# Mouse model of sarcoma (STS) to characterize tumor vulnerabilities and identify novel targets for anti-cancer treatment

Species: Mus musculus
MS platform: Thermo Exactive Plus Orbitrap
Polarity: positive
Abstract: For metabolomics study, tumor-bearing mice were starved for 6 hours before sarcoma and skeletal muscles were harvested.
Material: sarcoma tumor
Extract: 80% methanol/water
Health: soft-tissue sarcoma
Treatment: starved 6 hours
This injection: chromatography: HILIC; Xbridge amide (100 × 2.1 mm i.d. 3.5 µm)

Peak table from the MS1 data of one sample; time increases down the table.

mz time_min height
141.102 6.80 9.2e4
798.541 6.80 8.6e4
140.038 6.80 7.5e4
432.238 6.80 4.7e4
342.170 6.80 3.1e4
115.095 6.80 2.3e4
239.149 6.80 2.2e4
828.552 6.80 2.1e4
114.128 6.82 4.4e5
132.098 6.82 1.8e5
87.044 6.82 7.5e4
154.084 6.82 2.5e4
137.046 6.84 4.4e5
158.013 6.84 3.7e5
322.055 6.84 2.5e5
306.081 6.84 2.4e5
230.139 6.84 1.4e5
298.097 6.84 1.4e5
102.103 6.84 1.2e5
546.489 6.84 4.1e4
132.119 6.84 2.5e4
99.055 6.84 2.2e4
175.072 6.84 2.1e4
152.057 6.86 4.2e5
284.099 6.86 3.4e5
124.087 6.86 1.5e5
247.094 6.86 1.0e5
188.055 6.86 5.0e4
111.067 6.86 4.8e4
199.064 6.86 2.1e4
175.058 6.88 1.8e5
302.197 6.88 1.4e5
166.073 6.88 8.6e4
122.081 6.88 5.7e4
221.003 6.88 4.4e4
242.114 6.88 3.8e4
199.021 6.88 3.4e4
260.150 6.88 2.4e4
176.023 6.88 2.1e4
202.119 6.90 2.0e5
